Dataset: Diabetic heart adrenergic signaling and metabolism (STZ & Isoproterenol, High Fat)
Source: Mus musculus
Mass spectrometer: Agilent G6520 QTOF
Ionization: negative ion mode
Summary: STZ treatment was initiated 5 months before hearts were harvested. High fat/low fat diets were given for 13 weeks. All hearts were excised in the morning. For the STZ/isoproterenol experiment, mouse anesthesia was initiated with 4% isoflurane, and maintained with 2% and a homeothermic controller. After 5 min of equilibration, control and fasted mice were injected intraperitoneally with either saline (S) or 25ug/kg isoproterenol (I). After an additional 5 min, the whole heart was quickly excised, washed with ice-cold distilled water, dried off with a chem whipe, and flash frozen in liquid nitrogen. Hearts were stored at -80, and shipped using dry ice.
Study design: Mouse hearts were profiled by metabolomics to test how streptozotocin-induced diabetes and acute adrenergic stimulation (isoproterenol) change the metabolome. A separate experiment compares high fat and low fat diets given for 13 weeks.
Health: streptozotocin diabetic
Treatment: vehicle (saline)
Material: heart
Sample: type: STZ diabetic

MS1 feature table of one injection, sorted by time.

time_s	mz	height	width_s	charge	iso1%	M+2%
113	547.273	3.0e3	22	-	-	-
113	574.293	2.3e3	23	-	-	-
113	269.203	1.9e3	9	-	-	-
113	431.202	1.8e3	18	-	-	-
113	434.227	1.3e3	14	-	-	-
113	460.240	1.2e3	14	-	-	-
113	458.219	1.1e3	15	-	-	-
113	442.262	9.4e2	9	-	-	-
113	635.191	8.8e2	17	-	-	-
114	532.275	3.5e3	22	-	-	-
114	498.321	3.4e3	18	-	-	-
114	513.209	2.7e3	17	-	-	-
114	504.286	2.7e3	20	-	-	-
114	519.251	2.0e3	11	-	-	-
114	493.210	1.6e3	10	-	-	-
114	602.481	1.5e3	12	1	56	-
114	545.263	1.5e3	33	-	-	-
114	475.281	1.5e3	10	-	-	-
114	568.313	1.3e3	14	-	-	-
114	277.046	1.2e3	12	-	-	-
114	489.251	1.2e3	18	-	-	-
114	431.283	1.1e3	11	-	-	-
114	536.243	1.1e3	16	-	-	-
114	594.306	1.1e3	15	-	-	-
114	589.292	1.0e3	9	-	-	-
114	488.263	9.1e2	7	-	-	-
114	60.013	8.7e2	6	-	-	-
115	483.237	1.8e3	16	-	-	-
115	540.320	1.8e3	7	-	-	-
115	508.236	1.7e3	18	-	-	-
115	550.287	1.7e3	22	-	-	-
115	630.502	1.4e3	9	-	-	-
115	601.301	1.4e3	12	-	-	-
115	455.202	1.3e3	15	-	-	-
115	603.935	1.3e3	38	-	-	-
115	565.263	1.2e3	21	-	-	-
115	523.269	1.2e3	6	-	-	-
115	595.306	1.0e3	13	-	-	-
115	705.964	1.0e3	9	-	-	-
115	543.285	9.9e2	7	-	-	-
116	558.307	4.0e3	17	1	37	-
116	267.187	3.8e3	12	1	31	-
116	457.219	3.3e3	18	1	31	-
116	566.299	3.1e3	17	1	50	-
116	440.239	1.9e3	27	-	-	-
116	535.243	1.7e3	7	-	-	-
116	476.285	1.7e3	21	-	-	-
116	511.273	1.4e3	11	-	-	-
116	470.281	1.4e3	11	-	-	-
116	529.269	1.4e3	11	-	-	-
116	152.986	1.3e3	18	-	-	-
116	475.272	1.3e3	13	-	-	-
116	892.570	1.2e3	23	1	59	69
116	538.291	1.2e3	9	-	-	-
116	621.303	1.1e3	12	-	-	-
116	693.945	9.5e2	35	-	-	-
116	772.510	8.2e2	7	-	-	-
116	669.547	8.2e2	6	-	-	-
117	242.169	3.4e3	5	-	-	-
117	701.471	3.4e3	11	1	50	-
117	459.232	2.1e3	16	-	-	-
117	239.151	2.0e3	18	-	-	-
117	494.296	1.8e3	15	-	-	-
117	699.493	1.6e3	14	-	-	-
117	500.327	1.6e3	13	-	-	-
117	495.213	1.5e3	17	-	-	-
117	518.277	1.1e3	9	-	-	-
117	271.215	1.1e3	8	-	-	-
117	514.213	1.0e3	15	-	-	-
117	420.245	1.0e3	14	-	-	-
117	243.177	9.2e2	10	-	-	-
117	645.566	9.1e2	9	-	-	-
117	384.235	9.0e2	8	-	-	-
117	698.525	8.9e2	6	-	-	-
117	379.221	8.6e2	12	-	-	-
118	305.232	4.4e3	16	-	-	-
118	287.147	3.9e3	22	1	22	-
118	531.284	2.8e3	19	-	-	-
118	528.286	2.3e3	18	-	-	-
118	521.257	1.7e3	19	-	-	-
118	508.313	1.5e3	19	-	-	-
118	537.279	1.4e3	12	-	-	-
118	239.220	1.4e3	17	-	-	-
118	197.070	1.2e3	14	-	-	-
118	357.915	1.0e3	17	-	-	-
118	217.105	9.7e2	13	-	-	-
118	484.241	8.8e2	8	-	-	-
119	446.173	3.1e3	18	-	-	-
119	157.113	2.7e3	16	-	-	-
119	541.335	2.6e3	12	-	-	-
119	289.127	2.6e3	23	-	-	-
119	373.168	2.6e3	16	-	-	-
119	581.935	2.6e3	18	-	-	-
119	298.252	2.5e3	9	-	-	-
119	585.325	2.3e3	18	1	50	-
119	657.525	2.1e3	7	-	-	-
119	441.249	2.1e3	21	-	-	-
119	350.288	1.7e3	13	-	-	-
119	146.072	1.5e3	17	-	-	-
119	324.273	1.4e3	14	-	-	-
119	352.304	1.4e3	12	-	-	-
119	794.537	1.4e3	16	-	-	-
119	868.550	1.2e3	13	-	-	-
119	527.282	1.0e3	13	-	-	-
119	516.273	8.8e2	8	-	-	-
119	341.268	8.7e2	7	-	-	-
120	464.285	2.7e3	18	-	-	-
120	251.180	2.0e3	11	-	-	-
120	507.233	2.0e3	8	-	-	-
120	144.037	1.9e3	21	-	-	-
120	202.097	1.7e3	16	-	-	-
120	453.276	1.7e3	8	-	-	-
120	533.275	1.4e3	14	-	-	-
120	197.065	1.4e3	15	-	-	-
120	499.305	1.2e3	7	-	-	-
120	187.076	1.1e3	19	-	-	-
120	843.631	9.9e2	8	-	-	-
120	662.263	9.8e2	6	-	-	-
120	394.242	8.9e2	11	-	-	-
120	115.035	8.6e2	13	-	-	-
121	473.201	4.7e3	11	-	-	-
121	168.056	3.4e3	23	-	-	-
121	307.247	3.2e3	15	-	-	-
121	298.255	2.4e3	7	-	-	-
121	265.098	2.4e3	17	-	-	-
121	332.251	1.7e3	13	-	-	-
121	122.036	1.7e3	14	-	-	-
121	322.257	1.5e3	13	-	-	-
121	560.309	1.4e3	17	-	-	-
121	672.538	1.4e3	16	-	-	-
121	112.044	1.3e3	16	-	-	-
121	596.282	1.2e3	18	-	-	-
121	117.039	1.0e3	14	-	-	-
121	319.118	9.4e2	7	-	-	-
122	108.989	2.8e3	21	-	-	-
122	793.532	2.5e3	22	-	-	-
122	341.192	2.3e3	5	-	-	-
122	326.290	2.1e3	13	-	-	-
122	343.211	1.9e3	9	-	-	-
122	278.207	1.5e3	14	-	-	-
122	219.163	1.4e3	14	-	-	-
122	306.234	1.3e3	13	-	-	-
122	301.145	1.2e3	5	-	-	-
122	515.273	1.1e3	7	-	-	-
122	817.606	1.0e3	30	-	-	-
122	85.023	9.8e2	10	-	-	-
122	145.042	9.3e2	13	-	-	-
122	442.256	8.3e2	6	-	-	-
123	311.221	4.4e3	15	1	30	-
123	411.246	1.1e3	11	-	-	-
123	465.115	1.0e3	6	-	-	-
123	429.265	9.9e2	10	-	-	-
123	192.057	9.7e2	16	-	-	-
124	599.207	3.3e3	7	-	-	-
124	553.300	2.6e3	9	-	-	-
124	123.004	2.2e3	17	-	-	-
124	343.207	1.9e3	14	-	-	-
124	660.235	1.3e3	12	-	-	-
124	60.989	1.3e3	21	-	-	-
124	223.151	9.7e2	7	-	-	-
124	227.122	8.5e2	11	-	-	-
125	227.188	4.1e3	13	-	-	-
125	620.570	3.4e3	11	1	40	-
125	213.116	2.9e3	23	-	-	-
125	211.071	2.8e3	14	-	-	-
125	263.103	2.6e3	22	-	-	-
125	359.102	1.7e3	10	-	-	-
125	163.052	1.0e3	11	-	-	-
125	116.955	9.9e2	14	-	-	-
126	551.314	4.5e3	17	-	-	-
126	253.202	4.0e3	14	-	-	-
126	371.049	4.0e3	10	1	41	-
126	285.085	3.8e3	9	-	-	-
126	648.602	3.8e3	12	1	49	-
126	311.274	2.8e3	12	-	-	-
126	473.360	2.8e3	9	-	-	-
126	708.610	2.6e3	10	-	-	-
126	149.000	2.6e3	10	-	-	-
126	634.588	2.3e3	12	-	-	-
126	93.027	2.0e3	14	-	-	-
126	793.278	1.2e3	12	-	-	-
126	358.281	1.2e3	6	-	-	-
127	728.523	3.2e3	8	-	-	-
127	699.499	2.1e3	5	1	44	-
127	91.015	1.2e3	10	-	-	-
128	222.086	3.8e3	21	-	-	-
128	846.588	3.6e3	14	1	68	-
128	849.472	2.3e3	8	-	-	-
128	832.476	1.9e3	8	-	-	-
128	593.324	1.3e3	5	-	-	-
128	800.537	1.2e3	9	1	58	-
128	519.243	1.1e3	17	-	-	-
128	858.583	9.5e2	14	-	-	-
128	724.509	8.6e2	11	-	-	-
128	714.542	8.5e2	8	-	-	-
129	796.539	4.6e3	8	-	-	-
129	820.577	4.6e3	11	1	76	-
129	421.127	4.2e3	28	-	-	-
129	868.533	3.9e3	6	-	-	-
129	744.527	3.1e3	17	1	57	-
